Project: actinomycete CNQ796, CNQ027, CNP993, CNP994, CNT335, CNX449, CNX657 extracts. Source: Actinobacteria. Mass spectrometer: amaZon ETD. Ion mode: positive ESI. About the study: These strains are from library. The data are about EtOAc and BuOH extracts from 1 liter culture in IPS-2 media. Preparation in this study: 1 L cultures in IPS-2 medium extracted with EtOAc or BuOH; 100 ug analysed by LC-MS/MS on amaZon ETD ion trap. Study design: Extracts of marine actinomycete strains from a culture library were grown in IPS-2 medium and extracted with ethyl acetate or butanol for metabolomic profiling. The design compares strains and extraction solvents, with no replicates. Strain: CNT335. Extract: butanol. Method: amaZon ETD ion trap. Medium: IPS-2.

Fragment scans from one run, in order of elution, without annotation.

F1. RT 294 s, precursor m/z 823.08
# 30-100%
631.89	664.88	698.76	702.76	712.26	725.51	731.01	736.76	737.38	760.79	762.38	781.76	785.81	786.70	788.38	798.13	803.51	814.13
# 5-30%
355.01	601.00	700.88	707.88	717.51	732.90	750.63	764.13	775.87	776.52	777.13	780.00	784.58	785.13	802.75	804.51	806.03	811.88

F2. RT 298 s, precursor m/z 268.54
# 30-100%
136.38
# 5-30%
136.68	137.21	152.37	154.19	209.14	211.30	214.13	228.89	240.26	249.21	251.34	253.23
# 0-5%
231.38	242.07

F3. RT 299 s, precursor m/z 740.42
# 30-100%
299.07	429.00	503.14	549.26	722.77	730.60
# 5-30%
267.04	281.11	344.93	415.37	516.26	547.76	548.50	551.76	588.88	598.76	640.01	653.01	659.88	662.54	671.38	678.34	694.63	695.81	696.76	702.93	704.07	704.51	705.13	709.88	712.76	720.70	721.67	722.26	725.15	729.16

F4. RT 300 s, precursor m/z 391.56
# 30-100%
134.38	149.28	167.20	260.57	279.21	316.26	318.26	346.16	359.17	366.01	368.97	372.32	373.31	374.05	381.77
# 5-30%
222.13	249.20	273.75	277.17	280.32	285.38	296.76	309.26	329.25	331.06	333.01	345.59	353.82	360.42	365.14	366.73	370.98	379.01	381.13	382.13	382.76

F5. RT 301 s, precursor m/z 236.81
# 30-100%
214.03	218.23
# 5-30%
120.44	137.69	147.62	152.38	154.25	162.30	165.38	166.38	171.22	177.25	178.26	181.20	190.00	191.12	193.89	194.25	195.89	201.25	205.16	206.39	207.25	209.25	211.88	213.24	215.12	217.50	219.00	220.19	221.14	221.50	232.01
# 0-5%
180.50	200.12	216.25

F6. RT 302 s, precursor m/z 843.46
# 30-100%
796.82	812.26	818.38	819.61
# 5-30%
528.25	599.62	612.13	620.28	620.64	639.88	665.76	676.89	683.38	705.51	734.62	737.76	759.38	778.74	782.88	785.88	787.76	790.76	795.63	797.50	798.88	803.89	807.72	813.50	820.29	822.51	823.52	824.01	825.50	826.88	833.25	841.76

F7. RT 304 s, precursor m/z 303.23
# 30-100%
185.35	213.27	245.23	285.28	286.14	287.09
# 5-30%
143.17	171.39	186.13	199.38	204.13	214.18	220.13	221.25	227.32	239.63	240.50	241.63	244.27	256.03	257.25	258.01	260.25	262.13	264.07	267.23	268.38	280.89	281.79	284.07	284.78	287.34	288.13	292.13	293.88	294.63

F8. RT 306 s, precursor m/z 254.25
# 30-100%
194.35	195.23	237.07	237.31
# 5-30%
122.88	136.29	155.46	156.38	169.25	183.32	192.13	194.51	195.44	197.33	199.26	208.25	210.23	214.05	219.41	220.36	227.05	235.13	235.55	238.01	238.34	238.98	243.63
# 0-5%
202.13	207.20

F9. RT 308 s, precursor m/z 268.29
# 30-100%
136.39
# 5-30%
136.65	137.30	152.41	183.51	206.13	209.17	211.29	212.88	224.14	245.12	248.83	249.27	250.11	251.23	252.13	253.25
# 0-5%
140.26	228.08	255.10

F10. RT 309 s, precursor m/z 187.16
# 30-100%
115.42	127.51	127.82	136.29	146.13	159.21	164.21	169.32
# 5-30%
109.46	125.30	129.38	133.38	142.37	143.38	155.13	162.38	166.15	167.20	168.10	169.56	170.46	171.19	172.08	178.63	182.01	184.13

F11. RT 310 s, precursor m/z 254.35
# 30-100%
194.30	195.28	237.05	237.29
# 5-30%
136.33	137.35	196.30	197.31	205.12	209.19	210.13	211.82	214.03	219.40	221.17	225.18	229.64	230.06	235.00	236.09	238.07	238.98	242.38	243.51
# 0-5%
157.25	168.51	173.21	183.14	191.01	226.95	231.13

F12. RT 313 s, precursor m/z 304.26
# 30-100%
245.27	285.25	286.14	287.23	288.15	296.51
# 5-30%
144.38	171.26	186.38	188.12	195.25	200.26	214.18	215.09	219.19	221.35	241.26	244.17	244.51	246.04	248.01	257.50	258.08	259.12	263.51	264.01	268.01	275.12	280.13	280.88	285.61	286.38	289.04	295.13	297.76	303.96

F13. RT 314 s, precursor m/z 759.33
# 30-100%
606.63	630.89	681.88	691.76	707.76	718.88	721.26	724.15	729.63	741.76
# 5-30%
299.03	306.00	368.01	415.00	429.13	431.01	460.88	573.39	645.51	646.55	647.63	675.43	685.88	689.51	693.63	697.26	707.01	711.51	714.01	720.38	721.79	723.02	730.63	739.47	740.49	759.63

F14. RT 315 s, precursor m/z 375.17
# 30-100%
199.43	227.18	233.30	243.21	244.19	261.23	285.26	287.89	300.11	329.12	333.26	338.92	341.06	347.00	356.25	357.15	358.07	358.95
# 5-30%
245.21	259.13	261.43	276.13	278.13	284.07	301.01	308.26	312.26	316.18	338.04	339.97	342.38	358.38	359.26	362.88	364.88	367.01

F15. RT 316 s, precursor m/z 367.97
# 30-100%
322.25	325.07	331.10	348.18	349.14
# 5-30%
175.36	184.25	185.25	194.13	201.26	203.24	236.38	263.25	271.13	276.38	277.25	281.51	285.00	289.38	292.01	305.13	308.62	311.01	320.26	325.88	330.22	332.08	341.13	345.09	349.39	349.98	350.30	351.18	354.26	357.20	358.63

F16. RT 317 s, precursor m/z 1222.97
# 30-100%
1222.98
# 5-30%
878.07	1040.12	1223.24
# 0-5%
716.08	879.01	1040.29

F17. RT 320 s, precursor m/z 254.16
# 30-100%
194.30	195.27	237.05	237.41
# 5-30%
137.25	155.09	157.38	158.88	166.28	171.46	183.28	184.26	194.54	197.09	210.26	212.32	218.13	219.32	232.07	235.03	235.27	236.10	237.86	239.49
# 0-5%
145.36	155.63	197.46	209.07	213.92	226.27

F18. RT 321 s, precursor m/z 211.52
# 30-100%
171.13	173.20	182.10	183.25	192.21	193.26
# 5-30%
106.38	113.50	123.40	126.42	133.50	140.21	155.55	166.26	167.38	168.00	172.43	180.88	182.38	184.12	189.11	189.70	191.18	194.21	195.18	197.02	200.13	201.38

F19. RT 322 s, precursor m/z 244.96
# 30-100%
112.55	197.35	225.16	226.32	227.21
# 5-30%
117.01	120.38	130.51	181.37	187.38	195.25	198.19	199.38	200.08	201.50	204.00	205.13	215.18	217.35	218.76	221.07	223.38	225.44	226.50	228.08	229.17	230.00	230.37	231.63	235.12	237.37	245.12

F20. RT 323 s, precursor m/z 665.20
# 30-100%
551.32	552.32	607.42	608.42
# 5-30%
384.27	430.66	432.64	491.05	493.38	495.32	496.18	537.31	546.63	548.56	551.64	552.57	560.54	598.51	606.55	609.42	626.76	628.10	646.66	647.63
# 0-5%
325.10	337.01	424.89	447.13	536.13	550.23	553.27	613.01	613.76	617.49	629.89	655.76

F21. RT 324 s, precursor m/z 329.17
# 30-100%
199.35	213.33	292.07	293.16	301.09	310.22	311.11	312.18	313.08	329.28
# 5-30%
131.13	149.46	163.50	167.24	167.38	168.15	175.09	185.28	205.05	242.13	255.63	281.26	282.17	285.34	286.91	289.95	294.88	300.22	302.10	304.89	305.27	306.13	307.98	311.54	319.63	320.25

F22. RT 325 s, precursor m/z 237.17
# 30-100%
202.28	214.13	218.04	219.25	237.18
# 5-30%
109.51	135.51	138.38	147.38	153.01	153.38	164.15	177.25	179.06	183.20	189.26	190.21	191.38	194.16	194.96	195.35	196.09	197.88	198.51	200.20	201.13	203.38	207.25	208.25	211.18	212.38	215.06	218.37	219.90	221.00	229.32

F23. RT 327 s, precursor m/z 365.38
# 30-100%
347.15	348.12
# 5-30%
167.30	184.26	185.01	187.19	199.28	200.27	203.05	207.27	247.02	275.05	285.88	300.13	304.19	305.18	306.15	306.79	307.25	307.77	308.74	312.01	319.76	322.19	328.06	329.15	329.95	331.06	334.00	337.63	338.38	343.85	346.03	347.52	348.32	349.09

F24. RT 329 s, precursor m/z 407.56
# 30-100%
245.12	389.09
# 5-30%
203.15	261.39	276.20	279.10	290.17	291.16	295.01	303.76	323.32	329.02	345.88	347.16	347.84	349.14	350.99	359.09	360.02	369.96	371.08	373.08	378.13	388.09	389.43	390.27	390.51	391.12
# 0-5%
205.14	245.38	277.15	329.30	348.43	366.29	375.26

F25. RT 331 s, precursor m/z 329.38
# 30-100%
310.17	313.20
# 5-30%
161.23	167.23	185.25	185.52	213.31	215.20	245.51	247.12	255.17	257.02	260.13	269.11	270.12	283.22	285.06	286.14	292.26	293.03	294.01	294.92	299.15	304.90	306.09	306.26	307.03	307.51	308.35	308.93	311.18	312.14	313.40	314.30	314.52	329.23

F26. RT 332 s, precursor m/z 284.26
# 30-100%
152.39	265.27
# 5-30%
130.50	152.64	153.31	199.15	201.19	215.18	225.07	227.38	229.29	235.15	240.25	242.44	243.18	245.05	247.29	247.95	249.38	251.36	253.12	254.18	254.64	255.31	257.20	259.88	261.15	262.01	262.95	265.57	266.15	267.19	268.01	269.07	274.72	275.00

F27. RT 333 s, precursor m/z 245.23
# 30-100%
113.37	120.49	126.51	173.13	181.32	183.20	186.14	198.60	203.92	205.12	217.17	218.26	221.20	226.10	227.21	228.30	229.10	235.76	236.63	240.38
# 5-30%
112.32	129.26	131.50	137.26	143.26	183.88	191.22	197.38	198.16	201.07	203.13	209.16	221.63	223.26	237.63	245.20

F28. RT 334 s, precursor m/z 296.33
# 30-100%
164.33	279.18
# 5-30%
136.41	164.59	165.30	231.25	254.99	255.94	259.06	260.13	267.13	269.13	274.06	274.98	277.19	278.15
# 0-5%
183.34	251.32	254.09	261.24	262.10	266.13	271.00

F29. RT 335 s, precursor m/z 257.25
# 30-100%
198.99	211.26	238.16	239.12	241.11	253.26
# 5-30%
119.88	141.22	156.38	157.42	158.38	163.25	172.26	180.13	185.26	187.15	193.01	196.33	197.40	199.29	201.23	203.20	215.22	217.27	218.15	219.99	221.89	224.38	227.01	228.04	229.27	230.16	235.25	236.13	240.18	251.51

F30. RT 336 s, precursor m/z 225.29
# 30-100%
178.27	193.33	206.20	207.25	209.32
# 5-30%
109.38	151.38	164.43	166.48	169.13	169.67	170.38	179.38	181.02	181.38	182.21	183.18	184.98	186.64	187.00	188.38	189.00	195.04	199.32	199.88	202.13	206.52	208.26	212.03	219.38	225.00

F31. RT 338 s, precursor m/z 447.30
# 30-100%
245.16	272.15	299.15	326.13	329.07	387.25	389.16	393.32	410.16	411.21	412.03	421.26	428.39	429.28	430.17	430.47	431.23
# 5-30%
290.09	315.31	331.12	333.33	337.01	355.13	360.03	370.56	371.12	386.18	390.92	409.02	411.51	413.19	414.08	419.38	429.59	431.75	438.76

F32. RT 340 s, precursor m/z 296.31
# 30-100%
164.33
# 5-30%
136.44	164.66	165.36	185.27	251.16	259.11	261.05	271.95	272.76	277.19	277.38	278.11	279.21	281.22
# 0-5%
182.30	237.09	254.26	256.77	268.04	269.16	278.27

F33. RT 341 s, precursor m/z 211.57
# 30-100%
155.59	173.09	179.20	183.36	192.19	193.18	195.15
# 5-30%
113.38	131.38	138.35	141.59	151.43	165.40	165.77	167.22	168.23	169.14	171.25	174.16	175.37	177.14	185.47	191.06	193.44	194.11	195.51	196.26	201.25
# 0-5%
166.13	172.12

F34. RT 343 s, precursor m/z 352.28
# 30-100%
329.38
# 5-30%
312.10	316.09	329.69	330.33	330.89	333.12	334.12	335.06
# 0-5%
287.92	316.90	343.26

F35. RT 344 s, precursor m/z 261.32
# 30-100%
233.22	243.17	244.12	245.15
# 5-30%
132.50	136.33	136.74	148.38	158.25	161.25	165.26	171.35	177.02	185.14	199.22	204.06	215.14	216.03	217.23	219.04	220.18	221.01	223.51	224.07	224.96	226.33	227.10	231.98	237.93	239.13	241.51	242.14	242.46	244.51	246.21	250.63

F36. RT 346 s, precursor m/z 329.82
# 30-100%
310.17	311.10	313.21
# 5-30%
116.51	161.28	167.22	199.26	213.32	223.13	243.38	253.15	271.09	271.51	282.94	286.02	289.00	290.07	291.03	292.15	292.38	292.94	294.13	295.17	296.17	297.13	301.20	305.05	305.98	311.52	311.99	312.40	313.43	314.08	314.89	319.13	323.01

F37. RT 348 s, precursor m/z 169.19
# 30-100%
123.56	123.76	151.22	164.38
# 5-30%
107.63	109.77	124.55	125.02	125.98	126.42	127.34	129.89	130.76	131.13	132.96	133.41	140.51	151.57	152.35	152.88	153.37	158.75	169.18
# 0-5%
162.88

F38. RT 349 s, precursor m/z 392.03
# 30-100%
149.26	261.01	262.17	279.23	309.05	316.09	346.26	350.16	355.10	360.11	362.16	372.17	373.13	374.15	375.12
# 5-30%
168.26	187.18	259.22	267.03	273.14	279.54	295.06	301.05	303.15	327.26	330.93	334.97	353.00	356.10	356.96	358.03	375.62	376.07	378.74	382.68	383.01

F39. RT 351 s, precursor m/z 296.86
# 30-100%
164.32
# 5-30%
136.43	182.20	182.51	211.26	220.13	223.12	259.05	277.14	278.10	279.15	280.10	286.13	295.18
# 0-5%
164.54	165.26	165.90	221.51	239.31	245.26	260.10	262.13	265.38	270.23	272.01	281.06

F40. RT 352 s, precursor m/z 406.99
# 30-100%
389.07
# 5-30%
175.38	205.03	233.44	245.07	272.13	276.19	289.79	290.26	292.99	301.17	310.03	318.87	320.01	322.26	325.92	345.24	346.20	347.11	348.09	350.75	353.20	354.13	359.15	360.13	362.17	363.15	366.76	369.95	371.13	371.83	387.05	388.11	389.32	390.07	390.38
